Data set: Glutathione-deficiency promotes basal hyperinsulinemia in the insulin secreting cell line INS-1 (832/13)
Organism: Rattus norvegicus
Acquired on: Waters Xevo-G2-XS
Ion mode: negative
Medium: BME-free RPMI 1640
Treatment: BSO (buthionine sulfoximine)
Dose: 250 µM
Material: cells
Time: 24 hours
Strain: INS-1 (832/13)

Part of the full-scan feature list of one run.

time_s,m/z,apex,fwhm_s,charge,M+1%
318,278.121,6.1e3,3,-,-
318,682.029,6.0e3,2,-,-
318,198.073,5.2e3,6,-,-
319,319.094,5.0e4,4,1,10
319,436.022,2.2e4,2,-,-
319,360.128,2.1e4,3,1,16
319,354.020,1.9e4,2,-,-
319,422.007,1.6e4,2,-,-
319,518.024,1.4e4,3,-,-
319,211.074,1.2e4,4,-,-
319,504.009,1.2e4,2,-,-
319,340.004,1.1e4,2,-,-
319,112.984,1.0e4,4,-,-
319,401.097,8.3e3,7,1,22
319,272.018,7.5e3,3,-,-
319,407.990,6.0e3,2,-,-
319,489.997,5.5e3,2,-,-
319,190.014,4.0e4,2,1,5
319,217.109,1.3e4,4,1,14
319,346.109,7.4e3,2,-,-
319,270.093,7.0e3,3,-,-
319,278.124,6.6e3,3,-,-
319,251.097,7.9e4,4,-,-
319,108.010,2.3e4,2,-,-
319,175.998,1.6e4,2,-,-
319,252.098,9.3e3,5,-,-
319,368.092,7.8e3,2,-,-
320,246.981,1.3e4,12,-,-
321,201.024,6.3e3,13,-,-
322,134.046,3.6e4,5,-,-
322,498.052,6.1e3,3,1,19
322,170.041,4.1e4,3,1,6
322,424.120,2.0e4,3,1,21
322,298.129,1.2e4,3,1,17
322,334.048,1.0e4,3,1,13
322,416.050,1.0e4,3,-,-
322,156.026,6.8e3,3,-,-
322,410.105,6.5e3,3,1,26
322,342.117,3.7e4,3,1,16
322,88.039,2.0e4,4,1,5
322,222.076,1.2e4,3,-,-
322,199.069,7.9e3,2,-,-
322,268.092,7.7e3,8,-,-
323,157.060,6.3e3,4,-,-
323,469.165,1.0e4,4,1,23
323,242.037,8.1e3,4,-,-
323,294.065,2.5e4,3,-,-
323,347.073,1.4e4,5,1,18
324,374.092,8.2e3,6,1,17
324,465.151,1.1e4,3,1,21
324,383.147,5.9e4,3,1,14
324,434.076,8.0e3,3,1,19
324,255.232,7.2e3,31,1,18
325,322.067,1.9e4,6,1,11
325,196.993,1.6e4,6,-,-
325,263.103,7.9e3,3,-,-
325,218.067,6.2e3,4,-,-
325,400.109,1.2e4,4,-,-
325,232.922,1.1e4,6,1,14
325,165.040,9.3e3,8,-,-
325,180.065,7.5e3,15,-,-
325,376.068,5.4e3,5,-,-
325,172.957,3.3e4,5,-,-
325,154.946,2.1e4,5,-,-
325,150.040,1.7e4,12,-,-
325,130.060,1.2e4,2,-,-
325,116.070,1.1e4,5,1,7
325,287.125,7.5e3,3,-,-
325,283.111,3.1e4,2,-,-
325,215.039,1.6e4,3,-,-
325,390.141,1.1e4,3,1,19
325,442.163,8.4e3,2,1,27
325,252.098,7.4e3,7,-,-
325,310.111,5.9e3,3,-,-
325,406.179,5.6e3,3,1,28
326,212.223,1.3e4,112,-,-
327,187.107,7.9e3,3,-,-
328,249.061,1.0e4,1,1,15
329,281.110,7.5e4,6,-,-
329,364.060,7.6e3,4,1,14
329,505.098,6.8e3,3,1,20
329,222.034,5.5e3,3,-,-
329,186.037,1.6e4,4,-,-
329,263.103,7.1e3,2,-,-
330,241.013,7.3e4,2,-,-
330,378.130,3.0e4,3,1,14
330,203.027,2.9e4,4,1,5
330,400.128,2.5e4,2,-,-
330,341.093,1.5e4,3,-,-
330,454.184,1.5e4,3,1,28
330,423.096,1.0e4,3,-,-
330,482.133,9.7e3,2,-,-
330,382.051,8.8e3,2,-,-
330,564.134,7.6e3,2,-,-
330,259.380,6.6e3,2,-,-
330,419.163,6.6e3,3,1,17
330,222.037,5.5e3,2,-,-
330,241.009,7.0e4,3,-,-
330,430.156,2.7e4,7,-,-
330,74.023,1.4e4,3,-,-
330,481.183,1.0e4,4,-,-
330,140.032,7.6e3,4,-,-
330,541.164,5.5e3,2,1,27
330,431.154,6.8e3,5,-,-
332,187.096,2.5e4,2,-,-
332,386.081,1.5e4,3,-,-
332,245.326,2.7e4,2,-,-
332,327.045,8.0e3,2,-,-
332,491.237,5.5e3,4,1,32
332,152.994,1.6e4,3,-,-
332,248.970,1.0e4,13,-,-
332,171.006,7.9e3,3,-,-
332,330.019,6.9e3,2,-,-
332,513.074,6.2e3,2,-,-
332,78.957,6.1e3,3,-,-
333,554.091,1.7e4,2,1,15
333,464.057,5.3e3,2,-,-
333,218.009,2.0e4,4,-,-
333,166.017,1.7e4,5,1,7
333,427.099,1.2e4,4,1,18
334,595.108,2.6e4,3,1,20
334,371.036,1.2e4,4,1,12
334,546.138,8.6e3,4,1,23
334,415.045,8.0e3,3,1,19
334,343.023,7.0e3,3,-,-
334,226.039,6.3e3,4,-,-
334,374.095,6.3e3,4,1,19
334,292.102,5.7e3,2,-,-
335,268.048,1.0e4,4,-,-
335,562.164,3.7e4,3,1,24
335,327.087,1.2e4,3,1,32
335,79.956,6.9e3,4,-,-
335,345.078,6.8e4,3,1,10
335,282.110,1.1e4,7,-,-
336,252.098,6.4e3,8,-,-
336,360.137,2.2e4,3,1,19
336,201.024,5.8e3,20,-,-
336,359.139,5.3e3,5,-,-
337,280.026,1.4e4,3,-,-
337,413.090,6.9e3,2,-,-
338,195.303,3.3e4,3,-,-
338,336.090,1.7e4,3,-,-
338,177.040,3.3e4,3,1,9
338,327.093,1.6e4,3,1,12
338,430.159,5.5e3,4,-,-
338,162.030,2.4e4,6,-,-
338,156.026,1.7e4,4,-,-
338,215.064,1.5e4,3,-,-
339,172.956,3.2e4,8,-,-
339,171.037,1.5e4,3,-,-
339,203.027,1.5e4,6,1,8
339,232.922,1.3e4,3,1,14
339,165.040,2.4e4,4,-,-
339,443.186,1.1e4,2,1,23
339,74.023,9.7e3,5,-,-
339,154.946,1.7e4,8,-,-
339,360.106,1.0e4,3,-,-
339,130.086,8.8e3,36,-,-
340,357.139,9.9e3,2,1,19
340,198.087,1.6e4,3,1,11
340,301.075,1.3e4,2,-,-
340,455.185,5.8e3,2,1,31
340,154.097,5.4e3,3,-,-
340,525.146,5.4e3,2,1,27
341,419.183,3.6e4,3,1,15
341,302.059,1.5e4,2,1,10
341,346.162,1.5e4,5,1,18
341,418.185,7.6e3,3,-,-
341,398.121,6.7e3,9,-,-
342,242.079,4.6e4,3,1,8
342,387.108,2.9e4,3,1,14
343,196.993,9.7e3,5,-,-
343,248.973,9.0e3,6,-,-
343,343.081,4.4e4,2,1,10
343,447.207,1.1e4,2,1,22
344,460.164,3.7e4,2,1,17
344,291.119,1.1e4,3,-,-
344,466.122,1.6e4,4,1,20
344,427.099,1.1e4,4,1,18
344,371.036,2.1e4,5,1,10
344,546.138,1.4e4,4,1,22
344,433.055,7.5e3,3,-,-
345,368.060,7.0e4,3,1,10
345,475.067,4.0e4,2,1,13
345,354.047,1.4e4,3,-,-
345,187.999,8.6e3,4,-,-
345,355.025,8.0e3,2,-,-
345,218.009,6.8e3,4,-,-
345,308.041,4.0e4,3,1,10
345,166.250,2.7e4,2,-,-
345,904.160,2.6e4,2,1,28
345,573.126,1.7e4,2,1,22
345,79.956,1.4e4,3,-,-
345,136.006,1.4e4,3,1,5
345,595.356,1.3e4,2,-,-
345,287.372,9.7e3,2,-,-
345,80.964,5.9e3,3,-,-
345,617.090,5.8e3,3,1,25
345,611.082,5.5e3,3,1,19
345,508.134,8.1e3,3,-,-
